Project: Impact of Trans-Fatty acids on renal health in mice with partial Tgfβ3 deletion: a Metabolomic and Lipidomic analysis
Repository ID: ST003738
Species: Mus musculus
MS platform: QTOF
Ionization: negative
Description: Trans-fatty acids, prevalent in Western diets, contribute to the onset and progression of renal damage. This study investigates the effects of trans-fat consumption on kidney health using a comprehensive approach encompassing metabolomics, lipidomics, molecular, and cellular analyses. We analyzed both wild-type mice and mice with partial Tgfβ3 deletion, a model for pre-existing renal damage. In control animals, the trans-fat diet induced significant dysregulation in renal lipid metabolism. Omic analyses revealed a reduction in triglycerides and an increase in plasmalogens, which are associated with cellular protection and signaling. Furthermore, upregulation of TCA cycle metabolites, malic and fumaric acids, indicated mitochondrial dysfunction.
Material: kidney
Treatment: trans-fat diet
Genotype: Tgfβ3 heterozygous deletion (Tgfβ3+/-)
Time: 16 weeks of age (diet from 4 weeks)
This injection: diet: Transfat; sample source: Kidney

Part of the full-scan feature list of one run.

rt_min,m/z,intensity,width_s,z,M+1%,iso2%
0.78,169.871,1.3e3,5,-,-,-
0.78,106.899,1.3e3,4,-,-,-
0.78,249.934,1.2e3,6,-,-,-
0.78,257.939,1.1e3,13,-,-,-
0.78,376.066,1.1e3,9,-,-,-
0.78,221.924,1.1e3,9,-,-,-
0.78,219.927,1.1e3,6,-,-,-
0.78,319.092,9.6e2,9,-,-,-
0.78,470.001,8.9e2,4,-,-,-
0.80,367.926,3.1e3,6,-,-,-
0.80,187.097,2.9e3,5,-,-,-
0.80,142.875,2.8e3,6,-,-,-
0.80,274.917,2.6e3,6,-,-,-
0.80,167.874,2.4e3,6,-,-,-
0.80,369.923,2.1e3,6,-,-,-
0.80,362.935,1.9e3,7,-,-,-
0.80,173.081,1.8e3,5,-,-,-
0.80,570.173,1.5e3,6,-,-,-
0.80,171.945,1.5e3,8,-,-,-
0.80,125.097,1.4e3,10,-,-,-
0.80,191.860,1.3e3,5,-,-,-
0.80,361.929,1.3e3,7,-,-,-
0.80,237.079,1.3e3,7,-,-,-
0.80,150.905,1.3e3,7,-,-,-
0.80,242.891,1.3e3,5,-,-,-
0.80,481.044,1.0e3,4,-,-,-
0.80,745.956,9.5e2,18,-,-,-
0.80,512.267,9.3e2,4,-,-,-
0.80,660.001,9.3e2,8,-,-,-
0.82,291.902,3.0e3,9,-,-,-
0.82,180.917,2.3e3,13,-,-,-
0.82,118.899,2.1e3,6,-,-,-
0.82,172.098,2.0e3,4,-,-,-
0.82,354.063,1.9e3,9,-,-,-
0.82,144.959,1.9e3,10,-,-,-
0.82,437.945,1.5e3,8,-,-,-
0.82,201.039,1.4e3,4,-,-,-
0.82,201.113,1.4e3,5,-,-,-
0.82,93.909,1.4e3,40,-,-,-
0.82,511.967,1.3e3,5,-,-,-
0.82,439.942,1.2e3,7,-,-,-
0.82,1010.026,1.2e3,6,-,-,-
0.82,103.040,1.1e3,5,-,-,-
0.82,788.945,1.1e3,13,-,-,-
0.82,207.068,1.1e3,5,-,-,-
0.82,662.000,1.1e3,6,-,-,-
0.82,731.957,9.9e2,26,-,-,-
0.83,644.959,3.1e3,233,-,-,-
0.83,128.877,3.1e3,15,-,-,-
0.83,382.001,3.0e3,5,1,36,-
0.83,132.868,2.9e3,13,-,-,-
0.83,333.073,2.5e3,5,-,-,-
0.83,144.991,2.2e3,14,-,-,-
0.83,171.102,2.2e3,6,-,-,-
0.83,122.876,2.1e3,6,-,-,-
0.83,225.020,2.0e3,6,-,-,-
0.83,156.997,1.9e3,15,-,-,-
0.83,277.122,1.7e3,11,-,-,-
0.83,126.936,1.6e3,6,-,-,-
0.83,68.996,1.4e3,11,-,-,-
0.83,241.051,1.4e3,7,-,-,-
0.83,133.904,1.3e3,7,-,-,-
0.83,228.987,1.3e3,9,-,-,-
0.83,166.920,1.2e3,39,-,-,-
0.83,236.097,1.2e3,4,-,-,-
0.83,353.050,1.2e3,4,-,-,-
0.83,544.966,1.0e3,106,-,-,-
0.83,225.113,9.6e2,5,-,-,-
0.83,444.022,9.2e2,55,-,-,-
0.85,213.016,1.8e3,7,-,-,-
0.85,281.141,1.5e3,6,-,-,-
0.85,372.963,1.4e3,10,-,-,-
0.85,136.863,1.4e3,12,-,-,-
0.85,299.026,1.3e3,9,-,-,-
0.85,137.024,1.2e3,10,-,-,-
0.85,197.991,1.1e3,5,-,-,-
0.85,225.055,1.1e3,8,-,-,-
0.85,643.166,1.1e3,6,-,-,-
0.85,548.263,1.1e3,8,-,-,-
0.85,456.022,1.1e3,4,-,-,-
0.85,254.986,1.0e3,8,-,-,-
0.85,197.118,9.7e2,4,-,-,-
0.85,376.952,9.7e2,14,-,-,-
0.85,279.124,9.7e2,4,-,-,-
0.85,183.010,9.4e2,12,-,-,-
0.85,255.066,9.3e2,11,-,-,-
0.85,356.995,9.1e2,6,-,-,-
0.87,197.061,2.9e3,12,-,-,-
0.87,150.980,2.4e3,10,-,-,-
0.87,771.387,1.4e3,9,-,-,-
0.87,598.246,1.2e3,6,-,-,-
0.87,386.062,1.2e3,9,-,-,-
0.87,188.949,1.2e3,8,-,-,-
0.87,208.929,1.1e3,15,-,-,-
0.87,337.000,1.1e3,13,-,-,-
0.87,415.229,9.0e2,9,-,-,-
0.88,342.004,3.0e3,10,-,-,-
0.88,176.980,2.2e3,14,-,-,-
0.88,311.084,1.7e3,4,-,-,-
0.88,370.088,1.5e3,16,-,-,-
